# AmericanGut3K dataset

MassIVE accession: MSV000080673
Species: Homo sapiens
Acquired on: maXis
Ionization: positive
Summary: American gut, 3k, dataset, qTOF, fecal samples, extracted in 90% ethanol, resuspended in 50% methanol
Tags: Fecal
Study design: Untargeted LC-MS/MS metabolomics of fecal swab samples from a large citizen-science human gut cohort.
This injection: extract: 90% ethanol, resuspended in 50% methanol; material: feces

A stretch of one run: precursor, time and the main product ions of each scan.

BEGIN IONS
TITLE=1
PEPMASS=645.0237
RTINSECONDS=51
141.958 53
182.920 100
378.011 43
404.429 53
404.985 65
507.794 53
524.964 59
588.885 49
591.441 49
645.026 88
END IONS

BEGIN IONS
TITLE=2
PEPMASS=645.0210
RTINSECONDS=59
101.003 40
292.037 38
357.003 48
418.751 34
433.782 37
453.974 34
498.962 45
587.930 52
589.817 48
645.013 100
END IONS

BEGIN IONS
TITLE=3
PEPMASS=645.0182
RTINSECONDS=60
271.989 26
298.326 28
385.314 27
425.468 27
506.753 35
555.221 26
561.641 26
603.951 27
622.685 31
645.015 100
END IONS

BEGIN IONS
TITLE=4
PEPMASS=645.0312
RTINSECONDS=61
181.876 34
339.217 33
371.245 45
411.217 43
417.944 36
479.417 33
489.531 36
572.412 36
641.517 33
645.032 100
END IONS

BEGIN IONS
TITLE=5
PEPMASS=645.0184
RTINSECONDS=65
216.034 38
235.951 35
389.910 27
490.538 38
550.282 31
552.958 28
571.990 27
598.973 29
642.005 29
645.010 100
END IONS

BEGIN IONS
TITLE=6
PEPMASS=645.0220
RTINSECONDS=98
188.075 34
201.080 38
308.865 47
323.070 34
367.852 44
443.843 39
518.291 42
602.040 45
613.849 59
645.016 100
END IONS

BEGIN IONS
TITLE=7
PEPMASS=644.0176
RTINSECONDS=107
193.994 8
250.886 8
297.041 11
425.136 7
469.530 7
573.017 8
576.945 9
602.004 15
642.245 9
644.009 100
END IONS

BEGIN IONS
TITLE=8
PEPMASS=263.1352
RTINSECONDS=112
169.017 6
194.899 5
195.967 7
213.055 5
232.093 7
233.144 6
239.147 6
261.131 100
261.178 5
263.137 26
END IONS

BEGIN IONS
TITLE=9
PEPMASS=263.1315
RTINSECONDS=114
153.975 20
159.085 13
164.111 28
219.045 19
232.047 15
245.097 19
248.007 21
258.920 22
261.085 15
261.132 100
END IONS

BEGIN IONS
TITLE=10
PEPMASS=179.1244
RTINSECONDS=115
91.053 70
119.047 100
132.974 36
150.013 45
152.950 38
155.964 36
162.967 32
179.123 59
END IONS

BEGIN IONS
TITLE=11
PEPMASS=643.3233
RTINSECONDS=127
296.987 7
297.117 8
450.827 8
493.098 7
536.613 11
543.308 11
583.078 8
595.389 8
625.322 9
643.324 100
END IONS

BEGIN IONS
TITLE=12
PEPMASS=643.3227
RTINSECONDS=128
274.944 9
296.096 9
298.097 7
308.156 8
344.180 10
508.267 12
543.302 19
572.722 7
641.008 21
643.326 100
END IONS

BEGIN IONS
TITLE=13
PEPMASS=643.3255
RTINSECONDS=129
292.135 7
412.039 8
424.787 7
430.349 6
479.137 6
523.829 7
543.311 16
591.880 6
641.506 6
643.320 100
END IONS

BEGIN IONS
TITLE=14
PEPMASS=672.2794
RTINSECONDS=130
239.049 7
309.113 7
314.832 7
328.083 7
576.328 7
586.378 11
605.504 8
626.026 7
670.283 11
672.277 100
END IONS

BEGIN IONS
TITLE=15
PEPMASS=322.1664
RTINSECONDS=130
84.081 33
96.076 31
187.056 40
224.140 34
224.897 31
251.085 38
272.162 77
308.993 43
320.136 100
322.168 87
END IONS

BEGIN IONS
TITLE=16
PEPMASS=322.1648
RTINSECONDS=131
119.120 5
216.129 6
260.179 6
262.131 10
272.158 24
281.067 6
284.189 6
308.096 5
319.133 5
320.141 100
END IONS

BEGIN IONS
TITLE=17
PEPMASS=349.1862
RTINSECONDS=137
119.077 9
188.146 10
208.994 9
217.083 10
229.033 10
278.868 10
306.985 9
315.373 12
325.079 9
349.183 100
END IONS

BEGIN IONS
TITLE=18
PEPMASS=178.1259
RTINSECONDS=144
119.042 9
124.123 6
132.864 9
154.938 7
155.942 6
155.971 7
164.971 6
167.978 6
172.950 5
178.124 100
END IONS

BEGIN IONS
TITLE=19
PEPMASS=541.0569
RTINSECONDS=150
156.011 43
271.032 100
272.033 12
273.029 11
END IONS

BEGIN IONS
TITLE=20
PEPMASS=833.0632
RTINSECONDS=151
293.013 100
294.016 13
295.012 9
311.025 6
563.039 16
564.034 3
END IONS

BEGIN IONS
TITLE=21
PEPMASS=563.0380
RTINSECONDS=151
116.028 3
271.032 8
293.013 100
293.106 4
294.015 13
295.011 11
311.026 3
END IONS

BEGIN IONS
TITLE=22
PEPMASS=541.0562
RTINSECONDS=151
156.011 46
157.015 4
158.010 3
271.032 100
272.036 15
273.026 7
END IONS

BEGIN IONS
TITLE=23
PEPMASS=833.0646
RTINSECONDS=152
271.034 4
293.013 100
294.016 11
295.009 9
311.024 4
563.040 20
564.042 6
565.033 3
END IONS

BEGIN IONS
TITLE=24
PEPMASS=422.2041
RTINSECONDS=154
99.986 20
107.053 24
159.000 20
277.164 22
363.168 39
395.183 18
398.900 20
406.223 18
407.036 22
422.207 100
END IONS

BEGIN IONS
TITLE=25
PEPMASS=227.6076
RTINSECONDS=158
161.066 87
163.031 53
174.074 51
175.081 43
183.077 47
204.955 40
205.011 42
205.094 92
207.056 100
225.067 45
END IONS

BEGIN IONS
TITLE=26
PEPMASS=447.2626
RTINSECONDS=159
87.043 23
89.058 21
103.037 28
133.086 31
147.066 18
221.139 10
393.210 24
429.232 100
430.235 20
447.263 21
END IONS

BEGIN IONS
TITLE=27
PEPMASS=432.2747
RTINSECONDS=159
89.060 25
133.084 31
147.066 5
177.111 9
195.122 6
221.138 8
371.226 8
415.256 100
416.258 16
430.241 7
END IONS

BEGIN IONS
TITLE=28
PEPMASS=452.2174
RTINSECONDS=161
189.051 46
203.179 53
277.964 47
304.140 43
346.181 43
393.218 44
400.680 53
403.397 49
411.163 62
452.223 100
END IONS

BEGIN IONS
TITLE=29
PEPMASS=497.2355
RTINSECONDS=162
173.790 3
174.987 3
244.019 3
297.093 3
458.065 4
477.822 3
489.231 4
495.242 28
495.296 8
497.236 100
END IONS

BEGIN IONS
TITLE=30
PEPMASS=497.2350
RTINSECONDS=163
229.002 3
340.822 3
341.078 3
344.960 3
355.031 3
418.329 4
453.421 3
494.221 5
495.242 56
497.240 100
END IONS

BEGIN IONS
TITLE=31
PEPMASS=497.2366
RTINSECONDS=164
437.234 9
495.240 100
497.238 23
END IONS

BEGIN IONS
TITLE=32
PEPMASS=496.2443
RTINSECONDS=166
187.100 9
333.097 9
430.767 10
437.236 80
438.243 29
457.059 10
474.861 10
475.153 14
475.272 9
496.248 100
END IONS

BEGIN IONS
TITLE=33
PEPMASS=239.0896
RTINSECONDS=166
84.961 8
133.082 9
161.127 7
165.068 5
184.028 5
196.034 7
203.122 9
206.919 7
239.088 100
END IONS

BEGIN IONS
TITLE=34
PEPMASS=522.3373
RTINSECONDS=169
89.059 40
133.085 47
134.090 5
177.112 23
221.140 6
309.190 6
503.307 100
504.309 19
505.308 5
520.334 86
END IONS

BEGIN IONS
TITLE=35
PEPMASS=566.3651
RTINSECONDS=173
89.058 25
133.085 29
177.112 12
221.139 4
265.165 3
547.334 65
548.336 15
564.358 100
566.364 7
END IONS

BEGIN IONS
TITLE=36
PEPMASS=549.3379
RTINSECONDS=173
87.043 9
89.059 81
133.085 97
134.089 8
177.111 56
221.137 25
265.164 7
283.172 8
309.192 13
547.332 100
END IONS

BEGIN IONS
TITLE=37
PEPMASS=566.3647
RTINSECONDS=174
89.059 36
133.085 29
177.112 16
221.137 5
265.164 5
547.334 77
548.336 14
549.337 4
564.359 100
566.362 9
END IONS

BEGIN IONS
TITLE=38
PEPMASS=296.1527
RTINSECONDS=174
83.036 8
165.056 8
206.051 11
214.183 8
242.023 9
260.178 8
274.942 8
292.918 9
294.163 11
296.154 100
END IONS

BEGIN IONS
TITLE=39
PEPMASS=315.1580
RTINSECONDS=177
133.085 7
139.051 7
207.050 11
218.096 9
229.155 4
240.118 4
251.083 5
271.131 11
277.093 5
315.156 100
END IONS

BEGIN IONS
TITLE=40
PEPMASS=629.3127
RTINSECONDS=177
133.083 13
319.076 5
343.095 6
534.279 7
536.467 7
550.179 6
612.299 7
627.325 47
627.405 8
629.314 100
END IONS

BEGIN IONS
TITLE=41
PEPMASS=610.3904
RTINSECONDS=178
89.058 20
133.085 29
177.111 9
221.142 4
591.359 46
592.358 7
593.367 4
608.385 100
610.394 7
END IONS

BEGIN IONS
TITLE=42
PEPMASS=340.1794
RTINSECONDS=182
89.060 4
100.051 2
166.084 2
181.104 2
219.746 2
245.017 2
330.191 2
337.163 3
338.172 5
340.179 100
END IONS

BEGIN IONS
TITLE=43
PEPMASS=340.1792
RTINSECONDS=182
89.058 4
133.088 3
137.051 2
166.091 3
177.112 2
222.140 2
259.191 2
337.671 2
338.377 1
340.179 100
END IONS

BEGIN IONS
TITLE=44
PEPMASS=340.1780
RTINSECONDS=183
119.056 3
190.042 3
239.975 4
243.752 4
266.968 3
278.130 3
302.071 4
320.014 3
338.174 5
340.180 100
END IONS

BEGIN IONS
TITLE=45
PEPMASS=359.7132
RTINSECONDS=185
89.058 100
133.086 75
144.077 32
166.090 39
188.104 33
197.117 25
207.058 24
315.162 23
351.198 47
351.703 27
END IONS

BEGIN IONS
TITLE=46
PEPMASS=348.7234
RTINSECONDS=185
89.059 100
110.067 11
133.087 52
166.089 46
177.113 26
188.102 12
197.118 18
274.111 11
340.214 13
347.170 28
END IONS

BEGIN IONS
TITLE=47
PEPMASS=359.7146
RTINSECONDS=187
89.059 100
133.089 62
144.078 62
166.088 43
177.111 74
233.070 42
251.083 71
277.090 40
293.137 48
351.196 68
END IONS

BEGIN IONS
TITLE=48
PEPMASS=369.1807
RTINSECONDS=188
101.070 8
128.033 7
168.107 7
191.093 11
251.928 7
275.113 8
298.999 9
321.871 9
367.215 7
369.185 100
END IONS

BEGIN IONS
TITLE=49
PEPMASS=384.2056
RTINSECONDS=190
133.085 4
144.078 3
166.094 5
219.052 3
285.158 3
373.217 3
375.220 4
381.702 6
382.183 3
384.206 100
END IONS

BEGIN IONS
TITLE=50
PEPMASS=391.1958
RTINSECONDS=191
84.960 6
89.066 6
144.078 5
177.097 5
184.085 6
239.119 5
380.201 7
389.193 6
389.242 5
391.198 100
END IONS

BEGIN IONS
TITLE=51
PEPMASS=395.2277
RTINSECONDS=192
89.058 100
90.059 9
133.086 58
144.079 37
155.098 11
166.088 33
177.111 36
188.105 35
210.113 21
393.207 9
END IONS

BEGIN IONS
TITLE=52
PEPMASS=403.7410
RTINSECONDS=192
89.060 100
133.086 64
144.078 31
155.106 14
166.093 38
177.114 38
188.108 17
210.122 25
233.075 13
395.222 27
END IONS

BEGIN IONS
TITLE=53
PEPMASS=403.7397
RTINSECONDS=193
87.046 21
89.057 100
133.087 74
174.073 36
188.103 31
211.116 21
221.140 48
232.128 28
240.113 32
395.230 47
END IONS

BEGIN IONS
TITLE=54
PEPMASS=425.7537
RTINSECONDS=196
89.058 100
133.084 90
144.077 54
177.115 26
188.106 51
199.123 25
254.142 35
276.158 42
417.236 81
417.742 28
END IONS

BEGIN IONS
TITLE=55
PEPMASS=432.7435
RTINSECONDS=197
89.057 100
103.038 67
133.089 70
147.090 36
166.081 49
207.052 41
217.105 70
230.149 36
232.130 52
424.218 79
END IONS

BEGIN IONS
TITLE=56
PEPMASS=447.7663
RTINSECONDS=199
89.059 100
133.087 68
144.078 37
166.090 29
173.079 33
177.115 39
188.106 67
210.119 33
439.251 42
439.750 31
END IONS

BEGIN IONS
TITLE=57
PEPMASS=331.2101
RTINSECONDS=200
212.089 3
215.164 5
240.081 4
255.071 5
255.119 7
293.173 4
301.105 6
303.341 4
329.194 18
331.209 100
END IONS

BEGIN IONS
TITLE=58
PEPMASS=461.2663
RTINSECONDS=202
89.059 100
133.086 73
144.075 37
166.089 49
177.110 52
188.101 33
199.123 26
210.112 12
221.135 14
232.132 23
END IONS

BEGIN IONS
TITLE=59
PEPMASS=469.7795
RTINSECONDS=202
89.060 100
133.086 90
177.118 37
232.129 70
243.149 31
450.276 30
461.265 53
461.764 35
467.149 30
468.163 36
END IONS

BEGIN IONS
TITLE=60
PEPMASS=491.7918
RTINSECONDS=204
87.044 26
89.061 48
133.085 100
166.089 40
177.113 70
188.104 51
210.120 20
232.131 41
254.143 48
483.278 90
END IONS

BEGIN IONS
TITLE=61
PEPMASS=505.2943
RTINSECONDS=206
89.059 65
90.061 11
133.086 100
144.076 23
166.093 24
177.114 51
188.104 24
199.125 15
210.121 16
221.138 22
END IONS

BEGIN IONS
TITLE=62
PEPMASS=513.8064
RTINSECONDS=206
87.046 36
89.059 100
133.085 71
144.075 39
188.105 61
210.118 34
254.145 29
502.812 26
505.293 74
505.801 32
END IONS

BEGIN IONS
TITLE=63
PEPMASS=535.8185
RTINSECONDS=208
89.059 100
133.087 76
166.092 27
177.112 29
188.104 27
237.075 31
524.832 23
527.310 89
527.804 53
535.818 69
END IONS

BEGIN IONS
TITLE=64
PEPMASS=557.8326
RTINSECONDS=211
89.058 42
133.086 69
177.113 33
210.115 25
254.144 42
547.347 46
549.322 88
549.824 31
555.208 25
557.833 100
END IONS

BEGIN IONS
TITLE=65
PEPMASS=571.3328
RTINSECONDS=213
89.058 100
133.085 58
144.077 17
177.112 46
188.105 31
210.115 27
221.138 13
232.127 26
568.300 19
571.335 19
END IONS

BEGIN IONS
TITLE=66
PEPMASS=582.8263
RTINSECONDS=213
89.058 13
133.084 21
177.112 16
188.102 12
193.049 22
571.332 11
571.830 13
579.847 31
580.346 22
582.823 100
END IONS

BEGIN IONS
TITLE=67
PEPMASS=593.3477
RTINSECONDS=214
89.059 73
133.085 100
166.090 36
177.113 33
188.105 29
221.139 37
232.131 19
243.153 13
254.142 37
589.816 34
END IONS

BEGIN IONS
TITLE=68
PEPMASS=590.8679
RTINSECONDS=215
89.058 68
133.085 71
166.092 30
177.113 51
210.114 14
221.137 25
232.132 23
254.142 22
265.165 14
589.314 100
END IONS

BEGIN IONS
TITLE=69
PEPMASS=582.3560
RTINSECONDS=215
89.058 45
124.080 12
131.070 13
133.086 100
155.099 19
177.112 44
199.128 29
221.138 31
243.153 18
265.168 12
END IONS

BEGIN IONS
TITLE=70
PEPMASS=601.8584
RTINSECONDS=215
89.059 33
133.086 70
177.113 22
188.098 20
221.139 20
276.158 14
591.381 18
593.343 26
593.847 14
601.857 100
END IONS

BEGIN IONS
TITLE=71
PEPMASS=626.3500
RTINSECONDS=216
89.058 14
133.085 10
166.090 11
193.050 12
615.355 8
623.032 97
623.868 28
624.029 26
624.374 16
626.354 100
END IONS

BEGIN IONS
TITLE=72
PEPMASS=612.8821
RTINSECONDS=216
89.059 91
124.082 19
133.086 100
177.111 37
188.103 33
199.125 18
210.118 25
221.137 26
298.160 19
611.331 92
END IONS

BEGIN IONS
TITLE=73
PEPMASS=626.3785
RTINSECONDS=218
89.059 39
133.085 47
177.111 21
199.126 12
221.139 18
265.168 10
623.030 100
623.876 16
624.035 27
624.378 20
END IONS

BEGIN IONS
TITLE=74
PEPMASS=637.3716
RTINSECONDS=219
89.059 81
133.084 100
166.090 33
177.112 48
221.137 50
232.125 27
254.141 34
633.844 32
634.346 31
637.371 27
END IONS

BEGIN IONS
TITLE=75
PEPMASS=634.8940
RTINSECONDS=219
89.059 68
133.085 100
166.089 13
177.113 25
221.142 13
243.150 14
254.148 13
339.721 17
633.340 54
634.891 37
END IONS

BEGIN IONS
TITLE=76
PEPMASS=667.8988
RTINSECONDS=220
89.057 14
133.086 30
193.050 16
237.078 14
656.907 10
659.385 24
659.878 17
665.423 19
665.930 13
667.900 100
END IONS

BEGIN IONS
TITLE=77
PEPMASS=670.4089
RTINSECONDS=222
89.059 31
124.082 12
133.086 100
155.100 14
177.113 24
221.138 20
243.157 12
288.176 9
667.254 10
668.404 21
END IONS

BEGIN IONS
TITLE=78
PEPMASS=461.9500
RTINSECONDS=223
89.058 86
102.067 15
124.083 20
133.085 100
146.094 17
155.100 30
177.113 69
199.123 20
221.137 12
243.152 11
END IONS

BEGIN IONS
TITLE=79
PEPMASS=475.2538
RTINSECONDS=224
80.055 23
89.059 100
102.067 21
133.085 69
146.093 27
155.099 33
166.091 40
177.111 39
243.149 15
475.251 95
END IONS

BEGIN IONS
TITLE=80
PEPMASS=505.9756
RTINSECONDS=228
80.055 14
89.058 66
102.068 20
124.080 34
133.086 100
155.099 33
177.113 57
188.104 14
199.126 21
221.139 16
END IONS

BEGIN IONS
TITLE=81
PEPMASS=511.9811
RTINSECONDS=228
89.058 100
133.083 84
146.093 33
164.105 22
166.090 20
168.110 30
177.112 92
199.129 30
215.127 22
232.131 49
END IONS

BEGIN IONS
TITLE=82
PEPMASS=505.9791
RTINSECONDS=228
87.039 16
89.058 70
102.067 35
124.082 28
133.085 100
146.094 24
155.099 39
166.087 11
177.112 76
221.140 21
END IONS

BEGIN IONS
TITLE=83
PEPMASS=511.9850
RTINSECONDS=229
89.058 100
102.068 27
133.086 76
155.099 25
166.090 48
177.114 82
178.114 23
188.107 18
199.127 28
221.140 31
END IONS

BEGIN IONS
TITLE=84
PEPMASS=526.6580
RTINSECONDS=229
89.059 55
102.067 21
133.085 100
166.091 40
168.109 16
175.097 12
177.111 26
199.127 19
210.118 10
221.136 22
END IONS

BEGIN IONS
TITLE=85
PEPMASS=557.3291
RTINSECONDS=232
87.043 39
89.058 100
102.066 41
124.080 65
133.088 92
144.078 34
155.102 56
166.091 56
177.112 55
188.104 39
END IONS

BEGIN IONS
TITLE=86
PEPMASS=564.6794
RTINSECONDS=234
87.043 17
89.058 73
124.077 14
133.083 64
155.099 21
175.100 14
177.112 100
199.128 21
221.130 14
232.128 18
END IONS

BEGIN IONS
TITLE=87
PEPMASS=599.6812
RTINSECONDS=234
89.058 100
133.086 32
166.089 23
177.110 60
188.102 36
215.129 43
232.129 28
243.160 26
309.182 22
596.645 17
END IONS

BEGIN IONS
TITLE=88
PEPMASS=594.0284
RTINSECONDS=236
87.042 24
89.058 82
124.081 34
133.085 100
155.101 26
168.109 36
177.111 95
199.122 28
221.140 46
243.155 29
END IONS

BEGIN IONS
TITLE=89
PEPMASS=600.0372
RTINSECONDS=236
89.058 100
133.085 85
134.088 14
144.074 18
155.099 34
177.112 47
190.114 18
210.116 19
277.095 14
570.924 15
END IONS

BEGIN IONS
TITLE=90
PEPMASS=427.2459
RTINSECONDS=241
117.099 15
136.076 9
147.121 15
283.248 10
347.063 12
349.260 9
410.198 9
425.245 10
425.307 23
427.243 100
END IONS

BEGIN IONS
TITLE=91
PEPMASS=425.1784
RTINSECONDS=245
110.075 12
117.093 16
133.089 12
163.111 16
175.131 18
244.926 12
327.693 14
343.873 13
365.153 14
425.173 100
END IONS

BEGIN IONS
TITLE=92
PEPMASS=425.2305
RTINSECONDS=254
95.049 4
117.090 6
120.088 5
162.093 4
182.087 5
281.983 5
354.106 5
403.141 6
423.139 5
425.229 100
END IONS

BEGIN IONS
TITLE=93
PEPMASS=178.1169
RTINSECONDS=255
91.031 24
91.056 61
119.050 100
136.930 31
154.943 28
160.116 38
END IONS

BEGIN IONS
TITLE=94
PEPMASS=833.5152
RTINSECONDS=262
353.251 5
407.282 9
424.307 4
427.246 86
428.246 19
429.261 100
430.265 22
447.275 5
831.506 9
833.517 14
END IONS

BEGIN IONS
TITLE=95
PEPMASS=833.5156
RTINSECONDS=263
407.281 12
408.277 5
424.307 4
427.244 68
428.251 22
429.261 100
430.265 23
447.268 5
831.499 9
833.515 10
END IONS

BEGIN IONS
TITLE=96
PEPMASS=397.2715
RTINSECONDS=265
120.095 7
133.085 5
214.758 6
228.056 6
246.147 6
357.281 10
377.021 7
395.165 19
395.220 6
397.269 100
END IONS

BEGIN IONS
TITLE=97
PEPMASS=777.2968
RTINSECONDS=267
124.088 8
133.088 15
168.105 10
177.104 11
323.082 8
327.161 8
386.101 14
431.119 12
732.771 11
777.295 100
END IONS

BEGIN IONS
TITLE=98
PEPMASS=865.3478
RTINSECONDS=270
177.110 14
193.048 17
357.292 8
387.102 9
557.259 8
740.404 9
809.864 8
845.397 12
861.386 16
865.343 100
END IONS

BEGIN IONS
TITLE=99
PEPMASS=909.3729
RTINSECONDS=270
171.119 13
219.060 10
368.202 10
385.096 10
551.320 12
622.296 10
689.786 11
905.407 14
906.406 11
909.373 100
END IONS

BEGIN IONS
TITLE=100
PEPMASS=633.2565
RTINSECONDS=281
200.127 13
240.117 19
273.122 23
299.141 22
301.118 17
301.836 16
569.173 14
630.354 23
631.373 15
633.258 100
END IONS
